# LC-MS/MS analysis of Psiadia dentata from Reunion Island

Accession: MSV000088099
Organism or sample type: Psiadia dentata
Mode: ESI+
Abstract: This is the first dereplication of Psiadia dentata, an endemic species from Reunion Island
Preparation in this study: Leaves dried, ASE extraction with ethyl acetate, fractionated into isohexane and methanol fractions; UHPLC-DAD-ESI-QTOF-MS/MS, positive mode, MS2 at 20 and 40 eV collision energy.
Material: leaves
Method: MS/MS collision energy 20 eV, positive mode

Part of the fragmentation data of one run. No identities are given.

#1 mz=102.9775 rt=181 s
| MZ | Height |
| :--- | :--- |
| 56.965 | 999 |
| 74.975 | 61 |
| 79.018 | 202 |
| 88.023 | 591 |
| 92.986 | 40 |
| 97.007 | 116 |
| 97.029 | 220 |

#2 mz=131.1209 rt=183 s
| MZ | Height |
| :--- | :--- |
| 56.050 | 82 |
| 62.929 | 81 |
| 70.065 | 120 |
| 78.997 | 62 |
| 84.081 | 99 |
| 88.076 | 365 |
| 97.007 | 807 |
| 99.003 | 137 |
| 113.108 | 74 |
| 121.965 | 67 |
| 122.019 | 100 |
| 125.003 | 74 |
| 129.102 | 65 |
| 131.118 | 999 |

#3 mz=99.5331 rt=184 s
| MZ | Height |
| :--- | :--- |
| 56.965 | 999 |
| 74.975 | 60 |
| 79.018 | 192 |
| 86.004 | 55 |
| 87.004 | 138 |
| 88.023 | 666 |
| 95.009 | 254 |
| 96.009 | 79 |
| 97.008 | 105 |
| 97.029 | 235 |

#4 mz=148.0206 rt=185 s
| MZ | Height |
| :--- | :--- |
| 58.066 | 81 |
| 64.927 | 134 |
| 97.008 | 140 |
| 99.003 | 76 |
| 99.092 | 999 |
| 100.096 | 60 |
| 100.948 | 79 |
| 112.100 | 93 |
| 118.035 | 87 |
| 121.966 | 145 |
| 122.019 | 156 |
| 123.014 | 103 |
| 123.964 | 512 |
| 146.029 | 75 |

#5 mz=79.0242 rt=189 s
| MZ | Height |
| :--- | :--- |
| 46.995 | 116 |
| 56.965 | 999 |
| 62.990 | 63 |
| 63.997 | 690 |
| 65.994 | 68 |
| 67.510 | 72 |
| 74.975 | 47 |
| 76.515 | 336 |

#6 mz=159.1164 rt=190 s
| MZ | Height |
| :--- | :--- |
| 55.934 | 217 |
| 74.931 | 80 |
| 78.997 | 60 |
| 88.076 | 77 |
| 97.007 | 977 |
| 106.992 | 342 |
| 108.958 | 129 |
| 116.976 | 108 |
| 125.002 | 999 |
| 125.961 | 85 |
| 131.118 | 571 |
| 146.961 | 112 |
| 153.956 | 89 |
| 159.113 | 54 |

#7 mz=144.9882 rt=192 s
| MZ | Height |
| :--- | :--- |
| 56.965 | 93 |
| 58.065 | 105 |
| 62.929 | 378 |
| 64.927 | 152 |
| 84.960 | 294 |
| 97.007 | 229 |
| 99.092 | 999 |
| 112.099 | 105 |
| 120.981 | 121 |
| 121.966 | 962 |
| 122.019 | 353 |
| 123.964 | 499 |
| 131.962 | 120 |
| 138.991 | 458 |

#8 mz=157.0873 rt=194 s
| MZ | Height |
| :--- | :--- |
| 55.935 | 169 |
| 56.965 | 58 |
| 74.930 | 89 |
| 88.076 | 57 |
| 97.007 | 871 |
| 106.992 | 338 |
| 108.958 | 117 |
| 116.976 | 110 |
| 125.003 | 999 |
| 125.961 | 76 |
| 126.969 | 52 |
| 131.118 | 486 |
| 146.961 | 117 |
| 153.956 | 107 |

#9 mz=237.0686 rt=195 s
| MZ | Height |
| :--- | :--- |
| 58.961 | 310 |
| 84.960 | 704 |
| 95.086 | 324 |
| 99.987 | 553 |
| 117.997 | 417 |
| 136.008 | 999 |
| 138.992 | 552 |
| 181.038 | 309 |
| 183.913 | 349 |
| 188.964 | 320 |
| 203.939 | 877 |
| 206.979 | 382 |
| 207.055 | 390 |
| 213.922 | 901 |

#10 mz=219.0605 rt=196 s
| MZ | Height |
| :--- | :--- |
| 56.965 | 392 |
| 84.960 | 839 |
| 120.980 | 275 |
| 133.017 | 236 |
| 133.101 | 282 |
| 138.992 | 932 |
| 151.027 | 245 |
| 159.117 | 224 |
| 167.023 | 291 |
| 179.021 | 412 |
| 190.953 | 549 |
| 194.980 | 227 |
| 208.963 | 252 |
| 217.104 | 999 |

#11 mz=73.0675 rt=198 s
| MZ | Height |
| :--- | :--- |
| 55.043 | 599 |
| 55.934 | 322 |
| 58.998 | 999 |
| 69.028 | 766 |
| 70.990 | 422 |
| 71.030 | 488 |

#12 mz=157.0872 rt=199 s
| MZ | Height |
| :--- | :--- |
| 55.934 | 169 |
| 74.931 | 103 |
| 78.997 | 71 |
| 88.075 | 64 |
| 97.007 | 861 |
| 106.992 | 327 |
| 108.958 | 97 |
| 116.976 | 106 |
| 125.003 | 999 |
| 125.961 | 86 |
| 126.968 | 53 |
| 131.118 | 523 |
| 146.961 | 89 |
| 153.955 | 83 |

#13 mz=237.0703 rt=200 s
| MZ | Height |
| :--- | :--- |
| 84.960 | 489 |
| 89.059 | 354 |
| 99.988 | 523 |
| 107.084 | 375 |
| 113.962 | 347 |
| 117.997 | 289 |
| 136.008 | 999 |
| 138.992 | 640 |
| 154.018 | 360 |
| 201.922 | 533 |
| 203.938 | 836 |
| 206.978 | 640 |
| 213.923 | 751 |
| 219.932 | 449 |

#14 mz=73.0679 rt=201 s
| MZ | Height |
| :--- | :--- |
| 53.938 | 693 |
| 55.935 | 999 |
| 59.051 | 628 |
| 60.957 | 564 |
| 69.026 | 548 |

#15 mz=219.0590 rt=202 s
| MZ | Height |
| :--- | :--- |
| 84.960 | 410 |
| 95.086 | 273 |
| 107.084 | 285 |
| 138.992 | 528 |
| 147.116 | 291 |
| 153.006 | 273 |
| 154.932 | 271 |
| 160.021 | 374 |
| 167.022 | 286 |
| 169.026 | 314 |
| 190.953 | 735 |
| 194.942 | 270 |
| 208.964 | 350 |
| 217.105 | 999 |

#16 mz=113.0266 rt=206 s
| MZ | Height |
| :--- | :--- |
| 56.965 | 251 |
| 72.938 | 161 |
| 87.004 | 222 |
| 87.091 | 261 |
| 88.023 | 58 |
| 90.948 | 221 |
| 96.009 | 132 |
| 97.009 | 351 |
| 97.029 | 92 |
| 98.007 | 157 |
| 106.015 | 127 |
| 106.964 | 51 |
| 107.013 | 129 |
| 108.958 | 999 |

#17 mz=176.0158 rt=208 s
| MZ | Height |
| :--- | :--- |
| 56.965 | 483 |
| 84.959 | 290 |
| 91.054 | 923 |
| 97.008 | 271 |
| 106.992 | 319 |
| 115.055 | 313 |
| 117.070 | 999 |
| 125.002 | 634 |
| 134.012 | 284 |
| 138.992 | 456 |
| 143.049 | 282 |
| 152.023 | 386 |
| 167.023 | 283 |
| 169.948 | 317 |

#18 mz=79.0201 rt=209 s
| MZ | Height |
| :--- | :--- |
| 46.995 | 121 |
| 56.965 | 999 |
| 61.011 | 68 |
| 62.018 | 43 |
| 62.990 | 79 |
| 63.998 | 641 |
| 65.994 | 49 |
| 67.510 | 73 |
| 76.515 | 520 |
| 79.018 | 164 |

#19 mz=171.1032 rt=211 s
| MZ | Height |
| :--- | :--- |
| 84.960 | 603 |
| 90.903 | 353 |
| 97.008 | 949 |
| 120.023 | 353 |
| 122.019 | 519 |
| 130.008 | 400 |
| 138.992 | 691 |
| 141.969 | 366 |
| 144.935 | 274 |
| 148.018 | 999 |
| 148.977 | 312 |
| 150.014 | 512 |
| 150.975 | 430 |
| 167.951 | 354 |

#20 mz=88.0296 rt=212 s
| MZ | Height |
| :--- | :--- |
| 55.934 | 272 |
| 56.965 | 999 |
| 60.957 | 86 |
| 70.064 | 91 |
| 72.937 | 208 |
| 74.974 | 70 |
| 79.017 | 287 |
| 81.937 | 233 |
| 86.005 | 85 |
| 86.060 | 130 |

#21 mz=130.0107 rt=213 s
| MZ | Height |
| :--- | :--- |
| 55.934 | 86 |
| 56.050 | 76 |
| 56.965 | 108 |
| 62.929 | 114 |
| 70.065 | 152 |
| 78.997 | 86 |
| 84.080 | 75 |
| 88.076 | 426 |
| 97.008 | 999 |
| 99.003 | 132 |
| 113.108 | 72 |
| 120.023 | 66 |
| 122.019 | 121 |
| 125.002 | 106 |

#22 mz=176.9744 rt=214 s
| MZ | Height |
| :--- | :--- |
| 56.965 | 316 |
| 91.054 | 406 |
| 106.992 | 148 |
| 115.054 | 305 |
| 117.070 | 999 |
| 123.044 | 292 |
| 125.003 | 362 |
| 133.028 | 186 |
| 138.992 | 237 |
| 143.049 | 140 |
| 149.012 | 144 |
| 152.022 | 225 |
| 167.022 | 158 |
| 174.985 | 254 |

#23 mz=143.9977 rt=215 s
| MZ | Height |
| :--- | :--- |
| 56.965 | 75 |
| 62.929 | 390 |
| 84.960 | 179 |
| 97.008 | 149 |
| 98.949 | 83 |
| 99.092 | 456 |
| 108.958 | 165 |
| 120.023 | 100 |
| 120.980 | 98 |
| 121.966 | 999 |
| 122.019 | 310 |
| 123.964 | 265 |
| 126.968 | 71 |
| 138.991 | 329 |

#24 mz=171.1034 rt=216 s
| MZ | Height |
| :--- | :--- |
| 78.997 | 241 |
| 84.960 | 588 |
| 90.903 | 284 |
| 97.008 | 999 |
| 120.024 | 276 |
| 122.019 | 425 |
| 130.007 | 295 |
| 138.991 | 847 |
| 143.049 | 221 |
| 148.018 | 725 |
| 149.940 | 275 |
| 150.014 | 422 |
| 150.974 | 419 |
| 167.951 | 308 |

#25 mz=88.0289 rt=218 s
| MZ | Height |
| :--- | :--- |
| 53.940 | 54 |
| 55.934 | 248 |
| 56.965 | 999 |
| 68.995 | 49 |
| 70.065 | 60 |
| 72.937 | 222 |
| 75.998 | 50 |
| 79.019 | 173 |
| 81.938 | 83 |
| 86.005 | 127 |

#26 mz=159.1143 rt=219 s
| MZ | Height |
| :--- | :--- |
| 55.934 | 185 |
| 74.931 | 79 |
| 78.997 | 60 |
| 88.076 | 71 |
| 97.008 | 962 |
| 106.992 | 350 |
| 108.958 | 125 |
| 116.976 | 89 |
| 125.002 | 999 |
| 125.961 | 58 |
| 126.969 | 58 |
| 131.118 | 531 |
| 146.961 | 92 |
| 153.955 | 77 |

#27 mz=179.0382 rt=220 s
| MZ | Height |
| :--- | :--- |
| 56.965 | 330 |
| 91.054 | 511 |
| 108.957 | 130 |
| 115.054 | 334 |
| 117.070 | 999 |
| 118.073 | 125 |
| 119.049 | 235 |
| 121.966 | 201 |
| 143.049 | 134 |
| 149.011 | 141 |
| 152.023 | 134 |
| 163.039 | 125 |
| 167.022 | 146 |
| 174.985 | 366 |

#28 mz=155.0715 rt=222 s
| MZ | Height |
| :--- | :--- |
| 56.965 | 107 |
| 74.931 | 85 |
| 78.997 | 42 |
| 79.054 | 42 |
| 81.070 | 42 |
| 84.960 | 42 |
| 97.007 | 959 |
| 106.992 | 367 |
| 108.959 | 71 |
| 116.976 | 83 |
| 120.032 | 43 |
| 125.002 | 999 |
| 131.974 | 58 |
| 138.991 | 52 |

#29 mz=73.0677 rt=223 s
| MZ | Height |
| :--- | :--- |
| 45.033 | 410 |
| 45.542 | 397 |
| 56.964 | 538 |
| 58.998 | 935 |
| 59.998 | 410 |
| 62.987 | 333 |
| 68.525 | 999 |
| 71.531 | 717 |

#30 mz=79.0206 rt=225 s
| MZ | Height |
| :--- | :--- |
| 46.995 | 122 |
| 56.965 | 999 |
| 61.011 | 83 |
| 62.018 | 117 |
| 62.990 | 95 |
| 63.997 | 676 |
| 65.994 | 43 |
| 67.510 | 107 |
| 74.975 | 86 |
| 76.515 | 561 |
| 79.020 | 260 |

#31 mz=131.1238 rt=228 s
| MZ | Height |
| :--- | :--- |
| 56.965 | 101 |
| 62.929 | 81 |
| 70.065 | 138 |
| 78.997 | 62 |
| 84.081 | 110 |
| 86.097 | 65 |
| 88.075 | 362 |
| 90.904 | 66 |
| 97.007 | 999 |
| 99.003 | 144 |
| 113.107 | 69 |
| 121.966 | 62 |
| 122.019 | 95 |
| 129.102 | 78 |

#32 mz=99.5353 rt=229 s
| MZ | Height |
| :--- | :--- |
| 56.965 | 999 |
| 79.018 | 180 |
| 87.004 | 78 |
| 88.023 | 566 |
| 92.986 | 58 |
| 95.008 | 149 |
| 96.009 | 66 |
| 97.008 | 117 |
| 97.028 | 201 |

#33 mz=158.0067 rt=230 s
| MZ | Height |
| :--- | :--- |
| 55.934 | 209 |
| 56.965 | 72 |
| 74.931 | 94 |
| 78.997 | 71 |
| 88.076 | 90 |
| 97.008 | 940 |
| 106.992 | 345 |
| 108.959 | 114 |
| 116.977 | 88 |
| 125.002 | 999 |
| 125.961 | 92 |
| 131.118 | 619 |
| 146.961 | 104 |
| 153.956 | 96 |

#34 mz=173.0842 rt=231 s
| MZ | Height |
| :--- | :--- |
| 56.965 | 203 |
| 84.959 | 584 |
| 97.008 | 999 |
| 120.023 | 301 |
| 120.981 | 240 |
| 122.019 | 431 |
| 125.003 | 394 |
| 130.008 | 267 |
| 138.991 | 620 |
| 144.935 | 258 |
| 148.018 | 732 |
| 149.940 | 205 |
| 150.014 | 483 |
| 167.950 | 290 |

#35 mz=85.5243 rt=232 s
| MZ | Height |
| :--- | :--- |
| 56.050 | 108 |
| 56.965 | 999 |
| 60.958 | 56 |
| 61.029 | 121 |
| 71.952 | 170 |
| 74.976 | 89 |

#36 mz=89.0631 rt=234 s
| MZ | Height |
| :--- | :--- |
| 56.965 | 120 |
| 61.028 | 999 |
| 72.937 | 40 |
| 87.004 | 156 |

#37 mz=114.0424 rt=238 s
| MZ | Height |
| :--- | :--- |
| 56.965 | 265 |
| 72.937 | 226 |
| 74.931 | 139 |
| 82.011 | 48 |
| 87.092 | 280 |
| 90.948 | 222 |
| 91.001 | 48 |
| 91.017 | 63 |
| 97.009 | 144 |
| 98.007 | 145 |
| 98.975 | 119 |
| 106.963 | 59 |
| 107.013 | 72 |
| 108.958 | 999 |

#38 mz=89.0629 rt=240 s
| MZ | Height |
| :--- | :--- |
| 56.965 | 116 |
| 61.028 | 999 |
| 87.004 | 194 |

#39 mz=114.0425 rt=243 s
| MZ | Height |
| :--- | :--- |
| 56.965 | 309 |
| 70.065 | 60 |
| 72.937 | 171 |
| 74.931 | 164 |
| 87.091 | 273 |
| 90.947 | 143 |
| 91.001 | 93 |
| 92.000 | 71 |
| 97.008 | 178 |
| 98.007 | 147 |
| 98.975 | 131 |
| 100.007 | 56 |
| 107.013 | 59 |
| 108.958 | 999 |

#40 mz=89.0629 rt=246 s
| MZ | Height |
| :--- | :--- |
| 56.965 | 267 |
| 61.028 | 999 |
| 62.032 | 48 |
| 72.937 | 42 |
| 87.004 | 398 |

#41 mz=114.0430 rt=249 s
| MZ | Height |
| :--- | :--- |
| 56.965 | 160 |
| 70.065 | 65 |
| 72.937 | 142 |
| 74.931 | 144 |
| 87.092 | 251 |
| 90.948 | 166 |
| 91.002 | 41 |
| 91.017 | 46 |
| 91.999 | 83 |
| 92.999 | 41 |
| 97.008 | 138 |
| 98.008 | 87 |
| 107.013 | 77 |
| 108.958 | 999 |

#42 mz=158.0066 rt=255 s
| MZ | Height |
| :--- | :--- |
| 55.934 | 181 |
| 74.931 | 101 |
| 78.997 | 51 |
| 88.076 | 98 |
| 97.008 | 999 |
| 106.992 | 358 |
| 108.958 | 133 |
| 116.976 | 113 |
| 125.003 | 957 |
| 125.961 | 73 |
| 128.951 | 52 |
| 131.118 | 587 |
| 146.961 | 119 |
| 153.956 | 99 |

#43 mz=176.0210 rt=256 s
| MZ | Height |
| :--- | :--- |
| 56.965 | 444 |
| 91.054 | 812 |
| 97.007 | 285 |
| 97.992 | 230 |
| 115.053 | 239 |
| 117.070 | 999 |
| 125.002 | 697 |
| 138.991 | 340 |
| 146.931 | 292 |
| 149.012 | 279 |
| 150.014 | 253 |
| 152.024 | 463 |
| 167.022 | 519 |
| 169.948 | 231 |

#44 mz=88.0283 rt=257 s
| MZ | Height |
| :--- | :--- |
| 55.935 | 292 |
| 56.050 | 56 |
| 56.965 | 999 |
| 58.961 | 51 |
| 61.028 | 566 |
| 70.066 | 56 |
| 72.080 | 56 |
| 72.938 | 301 |
| 77.999 | 59 |
| 81.937 | 128 |
| 86.007 | 51 |
| 86.060 | 53 |

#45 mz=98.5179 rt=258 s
| MZ | Height |
| :--- | :--- |
| 55.055 | 90 |
| 56.965 | 999 |
| 58.066 | 83 |
| 62.990 | 98 |
| 63.997 | 105 |
| 72.939 | 105 |
| 86.004 | 226 |
| 86.994 | 82 |
| 87.004 | 621 |
| 88.023 | 262 |
| 90.948 | 126 |
| 95.009 | 846 |
| 96.010 | 329 |
| 97.007 | 181 |

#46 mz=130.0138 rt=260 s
| MZ | Height |
| :--- | :--- |
| 56.049 | 72 |
| 56.965 | 100 |
| 62.929 | 71 |
| 70.065 | 158 |
| 78.997 | 68 |
| 84.068 | 64 |
| 84.081 | 120 |
| 86.096 | 65 |
| 88.075 | 396 |
| 97.007 | 999 |
| 99.003 | 127 |
| 113.107 | 80 |
| 122.019 | 110 |
| 125.002 | 81 |

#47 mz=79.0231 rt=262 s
| MZ | Height |
| :--- | :--- |
| 46.995 | 149 |
| 56.965 | 999 |
| 61.011 | 69 |
| 62.018 | 76 |
| 62.990 | 54 |
| 63.998 | 764 |
| 67.510 | 163 |
| 74.976 | 47 |
| 76.515 | 528 |
| 79.019 | 170 |

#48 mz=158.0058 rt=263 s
| MZ | Height |
| :--- | :--- |
| 55.935 | 220 |
| 56.965 | 60 |
| 74.931 | 113 |
| 78.997 | 65 |
| 88.076 | 104 |
| 97.007 | 955 |
| 106.992 | 339 |
| 108.958 | 148 |
| 116.976 | 75 |
| 125.002 | 999 |
| 125.961 | 90 |
| 131.118 | 623 |
| 146.961 | 125 |
| 153.956 | 111 |

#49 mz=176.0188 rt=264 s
| MZ | Height |
| :--- | :--- |
| 56.965 | 359 |
| 84.960 | 195 |
| 91.055 | 673 |
| 92.901 | 234 |
| 97.009 | 194 |
| 106.992 | 208 |
| 115.054 | 290 |
| 117.069 | 999 |
| 125.002 | 474 |
| 138.992 | 308 |
| 149.013 | 200 |
| 152.023 | 334 |
| 167.022 | 328 |
| 169.949 | 200 |

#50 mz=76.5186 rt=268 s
| MZ | Height |
| :--- | :--- |
| 44.979 | 51 |
| 46.996 | 287 |
| 49.987 | 77 |
| 55.935 | 71 |
| 56.936 | 46 |
| 56.965 | 52 |
| 60.996 | 92 |
| 61.009 | 161 |
| 62.988 | 73 |
| 63.006 | 66 |
| 63.998 | 999 |

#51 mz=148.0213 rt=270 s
| MZ | Height |
| :--- | :--- |
| 56.965 | 75 |
| 58.065 | 96 |
| 64.927 | 180 |
| 86.060 | 63 |
| 97.008 | 131 |
| 99.092 | 999 |
| 100.097 | 63 |
| 112.099 | 67 |
| 118.035 | 107 |
| 121.966 | 115 |
| 122.019 | 141 |
| 123.014 | 113 |
| 123.964 | 483 |
| 146.029 | 85 |

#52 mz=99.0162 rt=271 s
| MZ | Height |
| :--- | :--- |
| 56.965 | 999 |
| 79.018 | 154 |
| 86.003 | 66 |
| 87.004 | 102 |
| 88.023 | 467 |
| 92.986 | 51 |
| 95.008 | 174 |
| 96.010 | 64 |
| 97.008 | 111 |
| 97.028 | 242 |

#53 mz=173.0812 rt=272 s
| MZ | Height |
| :--- | :--- |
| 78.998 | 249 |
| 84.960 | 724 |
| 90.903 | 259 |
| 97.007 | 999 |
| 120.024 | 436 |
| 122.020 | 540 |
| 125.002 | 392 |
| 130.008 | 327 |
| 138.991 | 914 |
| 142.983 | 215 |
| 144.934 | 337 |
| 148.018 | 946 |
| 150.014 | 602 |
| 167.951 | 411 |

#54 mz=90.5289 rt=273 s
| MZ | Height |
| :--- | :--- |
| 55.934 | 120 |
| 56.965 | 699 |
| 57.935 | 44 |
| 60.957 | 45 |
| 72.937 | 136 |
| 79.017 | 102 |
| 81.938 | 102 |
| 86.006 | 86 |
| 87.004 | 999 |
| 88.023 | 219 |

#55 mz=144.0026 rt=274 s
| MZ | Height |
| :--- | :--- |
| 56.965 | 114 |
| 62.929 | 338 |
| 84.959 | 199 |
| 97.007 | 158 |
| 98.950 | 107 |
| 99.092 | 458 |
| 108.958 | 114 |
| 120.023 | 94 |
| 120.981 | 116 |
| 121.966 | 999 |
| 122.019 | 299 |
| 123.965 | 214 |
| 131.961 | 95 |
| 138.991 | 335 |

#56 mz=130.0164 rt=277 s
| MZ | Height |
| :--- | :--- |
| 55.935 | 85 |
| 56.965 | 100 |
| 62.929 | 88 |
| 70.065 | 200 |
| 78.997 | 98 |
| 84.080 | 101 |
| 87.092 | 67 |
| 88.076 | 437 |
| 90.903 | 85 |
| 97.008 | 999 |
| 99.003 | 148 |
| 121.966 | 89 |
| 122.019 | 76 |
| 125.002 | 100 |

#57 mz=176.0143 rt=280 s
| MZ | Height |
| :--- | :--- |
| 56.965 | 557 |
| 84.960 | 265 |
| 91.054 | 853 |
| 106.991 | 251 |
| 117.070 | 999 |
| 119.049 | 305 |
| 122.020 | 435 |
| 125.003 | 910 |
| 138.991 | 435 |
| 149.013 | 319 |
| 150.014 | 420 |
| 152.023 | 554 |
| 167.022 | 375 |
| 169.949 | 309 |

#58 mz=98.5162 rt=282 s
| MZ | Height |
| :--- | :--- |
| 56.965 | 912 |
| 58.065 | 118 |
| 63.998 | 111 |
| 79.019 | 222 |
| 86.004 | 515 |
| 87.004 | 836 |
| 88.023 | 307 |
| 90.000 | 122 |
| 90.947 | 181 |
| 92.986 | 231 |
| 95.009 | 999 |
| 96.009 | 564 |
| 96.044 | 95 |
| 97.008 | 193 |

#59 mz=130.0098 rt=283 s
| MZ | Height |
| :--- | :--- |
| 55.934 | 70 |
| 56.049 | 83 |
| 56.965 | 105 |
| 62.929 | 93 |
| 70.065 | 155 |
| 78.997 | 84 |
| 84.081 | 108 |
| 88.076 | 410 |
| 97.008 | 999 |
| 99.004 | 91 |
| 120.023 | 77 |
| 121.966 | 73 |
| 122.020 | 120 |
| 125.003 | 102 |

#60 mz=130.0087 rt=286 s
| MZ | Height |
| :--- | :--- |
| 55.934 | 77 |
| 56.049 | 88 |
| 56.965 | 95 |
| 62.929 | 104 |
| 70.065 | 139 |
| 78.997 | 93 |
| 84.081 | 117 |
| 88.075 | 430 |
| 97.008 | 999 |
| 99.003 | 149 |
| 120.023 | 92 |
| 121.966 | 94 |
| 122.019 | 140 |
| 125.003 | 94 |

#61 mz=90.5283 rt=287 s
| MZ | Height |
| :--- | :--- |
| 55.934 | 192 |
| 56.965 | 794 |
| 60.958 | 104 |
| 62.928 | 70 |
| 72.937 | 162 |
| 77.008 | 68 |
| 79.018 | 76 |
| 81.937 | 119 |
| 82.012 | 62 |
| 86.006 | 48 |
| 87.004 | 999 |
| 88.023 | 209 |
| 88.076 | 51 |

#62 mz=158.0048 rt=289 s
| MZ | Height |
| :--- | :--- |
| 55.935 | 222 |
| 74.931 | 110 |
| 88.075 | 99 |
| 97.007 | 925 |
| 106.992 | 341 |
| 108.958 | 114 |
| 116.976 | 94 |
| 125.003 | 999 |
| 125.961 | 112 |
| 126.968 | 56 |
| 131.118 | 646 |
| 146.961 | 106 |
| 152.997 | 57 |
| 153.956 | 79 |

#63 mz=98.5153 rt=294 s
| MZ | Height |
| :--- | :--- |
| 55.055 | 77 |
| 56.965 | 999 |
| 58.065 | 69 |
| 71.951 | 75 |
| 74.974 | 111 |
| 79.018 | 71 |
| 86.004 | 234 |
| 87.004 | 387 |
| 88.025 | 82 |
| 90.949 | 81 |
| 95.009 | 954 |
| 96.010 | 478 |
| 96.043 | 67 |
| 97.009 | 178 |

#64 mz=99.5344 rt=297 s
| MZ | Height |
| :--- | :--- |
| 56.965 | 999 |
| 74.975 | 69 |
| 79.018 | 200 |
| 86.004 | 72 |
| 87.004 | 129 |
| 88.023 | 692 |
| 92.986 | 60 |
| 95.009 | 177 |
| 97.008 | 78 |
| 97.028 | 200 |

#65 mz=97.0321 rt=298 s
| MZ | Height |
| :--- | :--- |
| 55.934 | 321 |
| 56.965 | 839 |
| 62.990 | 155 |
| 69.026 | 127 |
| 72.028 | 133 |
| 72.937 | 148 |
| 84.012 | 126 |
| 86.003 | 265 |
| 87.004 | 999 |
| 90.947 | 233 |
| 91.999 | 140 |
| 92.987 | 266 |
| 95.009 | 752 |
| 95.068 | 135 |

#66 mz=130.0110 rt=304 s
| MZ | Height |
| :--- | :--- |
| 55.934 | 71 |
| 56.965 | 122 |
| 62.929 | 88 |
| 70.065 | 172 |
| 78.997 | 70 |
| 84.081 | 107 |
| 88.076 | 359 |
| 97.007 | 999 |
| 99.004 | 126 |
| 113.107 | 68 |
| 120.023 | 93 |
| 121.966 | 78 |
| 122.019 | 87 |
| 125.002 | 94 |

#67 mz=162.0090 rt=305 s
| MZ | Height |
| :--- | :--- |
| 56.965 | 130 |
| 84.960 | 461 |
| 88.075 | 134 |
| 108.958 | 112 |
| 116.966 | 238 |
| 120.981 | 110 |
| 131.118 | 999 |
| 131.974 | 120 |
| 132.121 | 188 |
| 138.034 | 204 |
| 138.991 | 919 |
| 139.034 | 125 |
| 139.983 | 109 |
| 149.986 | 124 |

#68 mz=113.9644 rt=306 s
| MZ | Height |
| :--- | :--- |
| 55.934 | 55 |
| 56.965 | 193 |
| 70.066 | 59 |
| 72.937 | 175 |
| 74.930 | 180 |
| 87.092 | 332 |
| 90.948 | 186 |
| 91.001 | 57 |
| 92.000 | 75 |
| 97.008 | 179 |
| 97.029 | 53 |
| 98.008 | 147 |
| 107.012 | 85 |
| 108.958 | 999 |

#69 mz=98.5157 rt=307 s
| MZ | Height |
| :--- | :--- |
| 55.934 | 95 |
| 56.965 | 999 |
| 58.065 | 97 |
| 62.989 | 96 |
| 72.937 | 137 |
| 86.004 | 227 |
| 86.992 | 91 |
| 87.003 | 569 |
| 88.023 | 211 |
| 90.948 | 136 |
| 92.986 | 130 |
| 95.009 | 993 |
| 96.009 | 237 |
| 97.007 | 128 |

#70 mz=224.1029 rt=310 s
| MZ | Height |
| :--- | :--- |
| 56.965 | 311 |
| 84.959 | 999 |
| 109.100 | 235 |
| 138.991 | 906 |
| 146.961 | 238 |
| 149.010 | 303 |
| 158.953 | 351 |
| 159.969 | 443 |
| 162.007 | 293 |
| 167.023 | 312 |
| 179.955 | 428 |
| 180.018 | 410 |
| 181.950 | 468 |
| 184.970 | 831 |

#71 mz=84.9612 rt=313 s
| MZ | Height |
| :--- | :--- |
| 56.965 | 999 |
| 60.959 | 44 |
| 71.952 | 268 |
| 79.973 | 56 |
| 80.034 | 42 |
| 81.014 | 50 |
| 84.960 | 55 |

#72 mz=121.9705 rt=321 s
| MZ | Height |
| :--- | :--- |
| 56.965 | 275 |
| 62.929 | 107 |
| 80.049 | 239 |
| 86.003 | 184 |
| 88.023 | 235 |
| 90.946 | 124 |
| 95.009 | 999 |
| 96.044 | 121 |
| 97.007 | 267 |
| 98.950 | 117 |
| 99.947 | 178 |
| 104.014 | 114 |
| 108.959 | 589 |
| 117.958 | 237 |

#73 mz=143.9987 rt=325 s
| MZ | Height |
| :--- | :--- |
| 56.964 | 90 |
| 62.929 | 385 |
| 84.959 | 300 |
| 97.008 | 155 |
| 98.950 | 115 |
| 99.092 | 329 |
| 102.970 | 72 |
| 108.958 | 82 |
| 120.023 | 108 |
| 120.981 | 97 |
| 121.966 | 999 |
| 122.019 | 287 |
| 123.965 | 231 |
| 138.991 | 386 |

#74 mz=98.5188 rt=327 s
| MZ | Height |
| :--- | :--- |
| 56.965 | 999 |
| 71.953 | 109 |
| 72.937 | 76 |
| 74.976 | 121 |
| 79.019 | 64 |
| 86.004 | 122 |
| 87.004 | 533 |
| 88.023 | 250 |
| 90.947 | 97 |
| 91.055 | 67 |
| 92.986 | 79 |
| 95.009 | 979 |
| 96.008 | 295 |
| 97.008 | 107 |

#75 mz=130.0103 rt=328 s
| MZ | Height |
| :--- | :--- |
| 56.049 | 67 |
| 56.965 | 70 |
| 62.929 | 106 |
| 70.065 | 116 |
| 78.997 | 104 |
| 84.081 | 104 |
| 88.076 | 358 |
| 97.007 | 999 |
| 99.003 | 127 |
| 113.107 | 69 |
| 120.024 | 72 |
| 121.965 | 78 |
| 122.019 | 93 |
| 125.002 | 67 |

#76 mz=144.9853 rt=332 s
| MZ | Height |
| :--- | :--- |
| 56.965 | 89 |
| 62.929 | 398 |
| 64.927 | 150 |
| 84.959 | 317 |
| 97.007 | 244 |
| 98.950 | 118 |
| 99.092 | 685 |
| 102.970 | 95 |
| 120.981 | 137 |
| 121.966 | 999 |
| 122.019 | 332 |
| 123.964 | 460 |
| 131.961 | 90 |
| 138.992 | 544 |

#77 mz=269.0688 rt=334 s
| MZ | Height |
| :--- | :--- |
| 84.960 | 185 |
| 95.085 | 104 |
| 121.102 | 113 |
| 138.990 | 260 |
| 163.038 | 103 |
| 172.993 | 101 |
| 194.021 | 275 |
| 208.037 | 129 |
| 209.044 | 617 |
| 210.047 | 98 |
| 210.921 | 196 |
| 219.018 | 123 |
| 251.053 | 617 |
| 269.065 | 999 |

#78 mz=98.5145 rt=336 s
| MZ | Height |
| :--- | :--- |
| 55.935 | 96 |
| 56.965 | 999 |
| 59.060 | 73 |
| 63.998 | 83 |
| 71.951 | 103 |
| 79.018 | 91 |
| 86.004 | 252 |
| 87.004 | 695 |
| 88.023 | 199 |
| 90.949 | 87 |
| 92.985 | 132 |
| 95.009 | 955 |
| 96.009 | 230 |
| 96.044 | 144 |

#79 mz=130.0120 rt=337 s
| MZ | Height |
| :--- | :--- |
| 56.049 | 60 |
| 56.965 | 104 |
| 62.929 | 98 |
| 70.065 | 126 |
| 78.997 | 74 |
| 84.081 | 104 |
| 88.076 | 268 |
| 97.008 | 999 |
| 99.004 | 93 |
| 113.108 | 70 |
| 120.023 | 74 |
| 121.967 | 98 |
| 122.019 | 103 |
| 125.003 | 63 |

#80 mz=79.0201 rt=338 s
| MZ | Height |
| :--- | :--- |
| 46.995 | 73 |
| 56.965 | 999 |
| 61.010 | 45 |
| 62.018 | 84 |
| 62.990 | 62 |
| 63.998 | 573 |
| 67.510 | 107 |
| 76.515 | 551 |
| 79.018 | 151 |

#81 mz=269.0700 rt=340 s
| MZ | Height |
| :--- | :--- |
| 84.959 | 478 |
| 95.060 | 260 |
| 117.997 | 206 |
| 121.101 | 221 |
| 138.992 | 498 |
| 163.038 | 257 |
| 192.912 | 186 |
| 194.021 | 212 |
| 209.044 | 910 |
| 210.921 | 218 |
| 221.045 | 197 |
| 221.904 | 192 |
| 226.967 | 204 |
| 251.055 | 999 |

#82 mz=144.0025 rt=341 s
| MZ | Height |
| :--- | :--- |
| 56.965 | 115 |
| 62.929 | 384 |
| 64.927 | 106 |
| 84.960 | 292 |
| 97.008 | 101 |
| 98.950 | 104 |
| 99.092 | 296 |
| 108.958 | 79 |
| 120.981 | 104 |
| 121.966 | 999 |
| 122.019 | 275 |
| 123.965 | 231 |
| 131.962 | 75 |
| 138.992 | 403 |

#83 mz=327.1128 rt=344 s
| MZ | Height |
| :--- | :--- |
| 163.038 | 185 |
| 209.045 | 999 |
| 210.049 | 181 |
| 224.938 | 73 |
| 250.938 | 79 |
| 261.069 | 56 |
| 265.898 | 59 |
| 271.047 | 61 |
| 286.930 | 130 |
| 292.917 | 61 |
| 302.906 | 132 |
| 304.942 | 80 |
| 325.157 | 59 |
| 327.108 | 179 |

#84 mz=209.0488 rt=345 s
| MZ | Height |
| :--- | :--- |
| 56.965 | 46 |
| 84.960 | 188 |
| 102.971 | 55 |
| 120.982 | 59 |
| 125.987 | 45 |
| 138.991 | 206 |
| 139.977 | 121 |
| 143.997 | 68 |
| 162.009 | 65 |
| 174.985 | 100 |
| 184.970 | 150 |
| 194.021 | 999 |
| 195.024 | 98 |

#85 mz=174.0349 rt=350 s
| MZ | Height |
| :--- | :--- |
| 56.965 | 65 |
| 97.008 | 103 |
| 119.028 | 81 |
| 122.019 | 129 |
| 125.002 | 65 |
| 130.008 | 65 |
| 133.025 | 74 |
| 138.992 | 72 |
| 148.018 | 73 |
| 150.014 | 132 |
| 151.016 | 73 |
| 160.021 | 999 |
| 165.019 | 60 |
| 169.026 | 780 |

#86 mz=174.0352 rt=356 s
| MZ | Height |
| :--- | :--- |
| 84.959 | 799 |
| 90.903 | 492 |
| 97.008 | 997 |
| 97.991 | 431 |
| 122.019 | 889 |
| 125.003 | 556 |
| 134.012 | 396 |
| 138.992 | 778 |
| 144.935 | 444 |
| 148.018 | 588 |
| 149.940 | 538 |
| 150.014 | 999 |
| 152.022 | 745 |
| 167.951 | 618 |

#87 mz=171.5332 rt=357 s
| MZ | Height |
| :--- | :--- |
| 56.965 | 216 |
| 78.997 | 195 |
| 84.960 | 226 |
| 97.008 | 964 |
| 120.024 | 305 |
| 122.019 | 313 |
| 125.003 | 194 |
| 130.008 | 369 |
| 138.991 | 330 |
| 144.936 | 184 |
| 148.018 | 999 |
| 149.941 | 199 |
| 150.014 | 476 |
| 167.951 | 238 |

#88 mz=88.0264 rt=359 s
| MZ | Height |
| :--- | :--- |
| 55.935 | 185 |
| 56.965 | 999 |
| 60.045 | 47 |
| 72.937 | 181 |
| 74.976 | 55 |
| 78.001 | 50 |
| 79.018 | 62 |
| 81.937 | 46 |
| 86.006 | 107 |
| 88.023 | 169 |

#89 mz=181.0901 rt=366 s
| MZ | Height |
| :--- | :--- |
| 56.965 | 233 |
| 91.054 | 297 |
| 97.969 | 559 |
| 108.958 | 508 |
| 113.964 | 354 |
| 117.070 | 596 |
| 119.049 | 217 |
| 121.966 | 280 |
| 126.969 | 357 |
| 131.974 | 999 |
| 138.990 | 329 |
| 148.976 | 208 |
| 159.968 | 341 |
| 174.984 | 438 |

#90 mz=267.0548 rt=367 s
| MZ | Height |
| :--- | :--- |
| 84.959 | 999 |
| 98.975 | 616 |
| 107.085 | 397 |
| 138.991 | 582 |
| 147.119 | 259 |
| 153.007 | 267 |
| 158.013 | 372 |
| 161.136 | 275 |
| 163.038 | 466 |
| 173.132 | 502 |
| 209.044 | 754 |
| 237.028 | 275 |
| 258.920 | 259 |
| 265.141 | 270 |

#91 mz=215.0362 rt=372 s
| MZ | Height |
| :--- | :--- |
| 84.959 | 621 |
| 97.991 | 311 |
| 107.086 | 368 |
| 120.981 | 349 |
| 131.930 | 337 |
| 138.992 | 999 |
| 149.941 | 621 |
| 162.007 | 334 |
| 167.951 | 788 |
| 169.949 | 320 |
| 169.988 | 481 |
| 179.107 | 347 |
| 194.949 | 536 |
| 197.118 | 544 |
